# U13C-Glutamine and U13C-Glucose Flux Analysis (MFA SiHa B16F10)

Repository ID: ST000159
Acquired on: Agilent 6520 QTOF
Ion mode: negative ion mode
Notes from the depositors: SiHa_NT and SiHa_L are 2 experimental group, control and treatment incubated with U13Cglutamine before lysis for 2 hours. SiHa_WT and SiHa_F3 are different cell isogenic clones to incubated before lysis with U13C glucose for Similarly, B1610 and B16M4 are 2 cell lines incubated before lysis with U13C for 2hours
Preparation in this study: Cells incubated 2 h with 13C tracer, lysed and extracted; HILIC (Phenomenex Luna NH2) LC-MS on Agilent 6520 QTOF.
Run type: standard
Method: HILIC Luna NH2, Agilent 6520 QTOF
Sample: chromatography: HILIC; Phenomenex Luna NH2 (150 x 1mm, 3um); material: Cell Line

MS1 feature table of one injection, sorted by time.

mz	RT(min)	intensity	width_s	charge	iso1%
585.334	5.15	1.0e3	9	-	-
220.066	5.17	1.2e3	58	-	-
509.321	5.19	1.4e3	11	-	-
855.981	5.19	1.4e3	43	-	-
539.314	5.19	1.2e3	25	-	-
325.022	5.19	1.1e3	15	-	-
301.096	5.19	9.8e2	11	-	-
496.315	5.20	1.5e3	20	-	-
256.959	5.20	1.5e3	8	-	-
363.825	5.20	1.4e3	119	-	-
451.165	5.20	1.2e3	10	-	-
363.828	5.22	1.3e3	16	-	-
806.989	5.24	2.1e3	20	-	-
499.301	5.24	1.6e3	22	-	-
470.261	5.24	1.1e3	17	-	-
511.285	5.25	2.0e3	7	-	-
493.311	5.25	1.3e3	21	-	-
316.929	5.25	1.2e3	11	-	-
541.328	5.25	1.1e3	10	-	-
413.820	5.25	1.0e3	8	-	-
130.972	5.27	1.2e3	14	-	-
450.308	5.27	1.0e3	10	-	-
345.084	5.27	1.0e3	7	-	-
258.077	5.27	9.5e2	13	-	-
431.836	5.29	1.3e3	14	-	-
649.218	5.29	1.3e3	29	1	56
523.317	5.29	1.2e3	7	-	-
515.314	5.29	1.0e3	12	-	-
385.209	5.30	1.2e3	58	-	-
429.207	5.32	1.6e3	11	-	-
583.324	5.32	1.0e3	22	-	-
482.281	5.32	9.7e2	7	-	-
312.900	5.34	2.0e3	85	-	-
623.206	5.35	1.4e3	31	-	-
414.828	5.35	1.2e3	26	-	-
491.802	5.35	1.0e3	69	-	-
313.988	5.37	1.4e3	13	-	-
411.226	5.37	1.2e3	27	-	-
392.965	5.37	1.1e3	47	-	-
451.162	5.37	1.1e3	13	-	-
550.771	5.37	1.0e3	48	-	-
196.904	5.37	1.0e3	60	-	-
481.294	5.39	1.6e3	42	-	-
473.291	5.39	1.6e3	68	-	-
447.272	5.39	1.1e3	10	-	-
365.227	5.39	9.8e2	40	-	-
605.199	5.39	9.6e2	15	-	-
297.154	5.40	1.8e3	66	-	-
143.107	5.40	1.8e3	21	-	-
325.183	5.40	1.5e3	5	-	-
423.270	5.40	1.2e3	9	-	-
309.179	5.40	1.2e3	27	-	-
149.919	5.42	1.9e3	111	-	-
372.948	5.42	1.5e3	8	-	-
392.962	5.42	1.1e3	35	-	-
572.244	5.42	1.1e3	23	-	-
256.084	5.42	1.0e3	28	-	-
492.802	5.42	9.7e2	77	-	-
227.201	5.42	9.6e2	33	-	-
428.253	5.44	1.6e3	45	-	-
565.310	5.44	1.1e3	15	-	-
312.902	5.45	2.2e3	19	-	-
524.226	5.45	1.5e3	39	-	-
509.321	5.45	1.4e3	11	-	-
449.293	5.45	1.3e3	16	-	-
211.067	5.45	1.3e3	11	-	-
470.258	5.45	1.2e3	21	-	-
450.316	5.45	1.2e3	8	-	-
624.210	5.45	1.0e3	16	-	-
527.289	5.45	9.4e2	16	-	-
806.985	5.47	2.2e3	22	-	-
234.923	5.47	2.2e3	111	-	-
571.239	5.47	2.0e3	10	-	-
449.287	5.47	1.5e3	7	-	-
683.174	5.47	1.3e3	173	-	-
275.881	5.47	1.1e3	52	-	-
325.018	5.47	1.0e3	7	-	-
331.998	5.47	9.8e2	15	-	-
378.272	5.47	9.4e2	5	-	-
391.968	5.49	1.6e3	47	-	-
325.178	5.49	1.5e3	20	-	-
345.086	5.49	1.0e3	7	-	-
649.220	5.50	1.2e3	19	-	-
465.297	5.50	1.2e3	17	-	-
433.294	5.50	1.1e3	25	-	-
256.958	5.52	1.4e3	8	-	-
408.281	5.52	1.3e3	84	-	-
422.991	5.52	1.3e3	16	-	-
311.167	5.52	1.0e3	19	-	-
496.315	5.54	1.5e3	15	-	-
289.057	5.54	1.1e3	13	-	-
551.312	5.54	1.0e3	33	-	-
482.282	5.54	9.4e2	4	-	-
271.886	5.55	1.9e3	170	-	-
523.317	5.55	1.1e3	8	-	-
450.932	5.57	1.6e3	22	-	-
525.310	5.57	1.3e3	7	-	-
301.094	5.57	1.0e3	23	-	-
351.222	5.59	1.6e3	70	-	-
413.826	5.59	1.5e3	118	-	-
